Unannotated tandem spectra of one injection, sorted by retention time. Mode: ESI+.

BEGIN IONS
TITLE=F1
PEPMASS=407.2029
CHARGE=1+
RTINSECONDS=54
398.314 11
389.116 100
388.399 20
363.088 14
360.978 21
349.002 11
346.942 32
245.018 12
213.104 11
211.945 28
END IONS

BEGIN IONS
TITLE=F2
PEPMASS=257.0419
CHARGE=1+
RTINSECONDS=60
240.134 42
239.029 100
238.165 30
229.115 11
220.950 13
211.057 18
210.104 11
196.999 24
195.936 12
184.084 16
END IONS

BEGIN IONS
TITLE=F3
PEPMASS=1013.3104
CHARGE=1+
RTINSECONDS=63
954.200 36
953.223 100
852.203 26
851.206 90
834.258 15
833.212 53
689.168 59
671.179 42
527.172 19
509.132 27
END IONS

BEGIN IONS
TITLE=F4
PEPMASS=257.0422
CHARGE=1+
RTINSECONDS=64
248.110 14
240.143 46
239.008 100
238.068 32
229.130 11
211.099 18
210.021 14
197.110 19
196.067 16
160.899 13
END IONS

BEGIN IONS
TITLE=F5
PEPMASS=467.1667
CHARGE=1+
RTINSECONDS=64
458.318 17
457.413 28
449.167 100
448.178 56
422.203 14
421.060 14
407.091 45
347.180 26
305.181 41
245.056 21
END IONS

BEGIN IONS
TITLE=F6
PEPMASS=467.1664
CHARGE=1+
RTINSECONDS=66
457.428 21
449.132 100
448.122 50
423.105 20
422.176 18
421.043 16
407.100 42
347.064 24
305.119 40
245.119 61
END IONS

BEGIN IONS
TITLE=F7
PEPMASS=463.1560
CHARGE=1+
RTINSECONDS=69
454.430 34
447.162 14
446.106 55
445.162 100
419.210 18
354.186 10
353.188 12
317.136 12
305.103 11
301.090 11
END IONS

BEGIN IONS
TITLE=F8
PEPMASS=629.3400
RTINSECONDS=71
612.258 20
611.123 79
610.243 70
584.238 24
569.132 100
513.173 29
509.038 67
467.132 59
466.413 19
347.124 28
END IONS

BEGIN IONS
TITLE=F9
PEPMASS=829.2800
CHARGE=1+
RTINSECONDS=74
811.421 39
810.485 100
785.250 14
784.336 34
769.191 23
757.830 12
697.146 17
667.070 16
666.133 15
546.348 12
END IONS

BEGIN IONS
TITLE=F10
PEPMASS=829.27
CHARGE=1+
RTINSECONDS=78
811.310 47
810.355 100
798.330 19
785.476 24
784.390 28
769.109 23
739.201 22
708.341 21
700.274 24
666.557 24
END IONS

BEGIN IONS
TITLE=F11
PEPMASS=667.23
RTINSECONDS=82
650.307 39
649.336 61
648.197 100
622.242 18
606.211 20
604.350 17
566.321 20
551.238 26
538.312 17
504.153 20
END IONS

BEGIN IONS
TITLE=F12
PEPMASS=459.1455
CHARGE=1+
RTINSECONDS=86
450.507 44
443.187 21
442.131 83
441.108 100
424.087 24
423.011 73
415.153 24
374.976 22
245.045 19
241.105 17
END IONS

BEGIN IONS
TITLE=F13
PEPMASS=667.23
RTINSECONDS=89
650.080 42
649.109 85
648.194 100
623.259 21
622.237 30
587.134 23
577.171 23
551.249 30
527.129 27
505.232 26
END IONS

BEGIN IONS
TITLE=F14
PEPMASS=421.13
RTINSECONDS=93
411.921 32
411.140 13
404.131 15
403.088 100
402.147 63
377.206 32
375.166 24
349.135 16
321.118 36
259.079 23
END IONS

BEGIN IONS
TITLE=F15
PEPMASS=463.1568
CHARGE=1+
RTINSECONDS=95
455.068 28
454.192 19
447.173 14
446.131 62
445.144 100
427.103 11
420.108 12
419.194 24
354.192 15
301.087 12
END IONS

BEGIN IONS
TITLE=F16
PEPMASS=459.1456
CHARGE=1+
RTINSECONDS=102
450.907 39
443.114 24
442.119 83
441.136 100
424.112 20
422.992 69
415.198 25
375.002 26
245.091 20
241.018 19
END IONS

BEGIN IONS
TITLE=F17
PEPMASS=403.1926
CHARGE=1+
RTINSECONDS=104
395.291 20
387.143 28
386.176 100
385.446 29
368.119 17
360.113 14
358.065 18
344.083 15
288.104 15
226.064 12
END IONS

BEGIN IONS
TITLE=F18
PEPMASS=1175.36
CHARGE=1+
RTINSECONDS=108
1157.222 9
1115.224 100
1055.276 9
1013.227 71
995.205 38
851.221 46
833.194 30
689.184 23
671.187 23
509.209 11
END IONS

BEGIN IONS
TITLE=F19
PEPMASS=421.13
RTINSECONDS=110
412.437 16
411.422 32
404.161 15
403.107 100
402.151 64
377.144 27
375.106 19
349.149 15
321.032 31
259.159 17
END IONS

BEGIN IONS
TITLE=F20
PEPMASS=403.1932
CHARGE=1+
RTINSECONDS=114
394.838 34
387.167 21
386.173 100
385.392 34
368.117 13
360.129 11
358.091 15
344.133 14
288.132 14
272.119 9
END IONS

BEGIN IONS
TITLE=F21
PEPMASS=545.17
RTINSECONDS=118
527.098 49
526.138 100
509.300 12
508.346 25
507.293 15
500.238 13
382.122 42
381.043 17
348.153 54
347.060 34
END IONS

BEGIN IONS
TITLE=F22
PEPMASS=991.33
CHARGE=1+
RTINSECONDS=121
974.545 29
973.263 53
972.246 100
901.362 20
893.204 28
864.341 16
860.097 17
829.316 63
828.240 33
753.207 38
END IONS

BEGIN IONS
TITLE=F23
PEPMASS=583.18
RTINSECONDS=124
565.191 69
564.207 100
547.348 70
538.261 24
525.254 37
507.306 22
495.297 24
421.239 25
365.094 33
241.068 75
END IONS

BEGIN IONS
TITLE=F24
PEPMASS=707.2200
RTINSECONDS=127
689.177 100
688.298 99
646.744 13
618.928 15
608.982 16
545.070 29
544.249 15
510.965 14
510.127 17
509.197 13
END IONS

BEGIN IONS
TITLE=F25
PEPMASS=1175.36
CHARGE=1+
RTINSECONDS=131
1157.240 9
1115.229 100
1055.215 9
1013.218 74
995.243 37
851.221 47
833.186 29
689.186 23
671.164 23
509.217 11
END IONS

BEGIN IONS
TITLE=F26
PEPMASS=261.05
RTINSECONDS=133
244.094 34
243.084 100
242.289 38
218.992 33
214.933 20
204.977 13
201.030 63
147.951 40
147.030 18
128.964 68
END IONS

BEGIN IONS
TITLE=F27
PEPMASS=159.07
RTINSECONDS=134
116.943 46
102.883 11
98.931 100
60.897 3
56.911 18
END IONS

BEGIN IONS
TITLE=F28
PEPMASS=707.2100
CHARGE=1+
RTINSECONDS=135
689.116 100
688.281 81
662.391 21
647.098 12
644.204 11
545.347 13
544.613 15
511.232 20
510.269 15
509.230 13
END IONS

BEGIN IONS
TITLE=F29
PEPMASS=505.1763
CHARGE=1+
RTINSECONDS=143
487.140 100
486.233 71
461.170 30
460.099 25
445.082 20
415.105 17
391.304 19
390.351 18
389.183 18
349.224 15
END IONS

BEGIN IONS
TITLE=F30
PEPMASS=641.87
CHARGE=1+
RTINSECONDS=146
624.254 40
623.144 100
597.114 30
595.261 21
581.036 62
526.162 23
521.072 36
479.062 48
461.149 24
423.051 17
END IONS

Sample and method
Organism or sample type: Aspergillus flavus + Ralstonia solanacearum
Instrument: LTQ FT
Extract: acetonitrile:water
Strain: K60-1
Treatment: co-culture side-by-side
Dataset: Peanut Pathogen Interactions
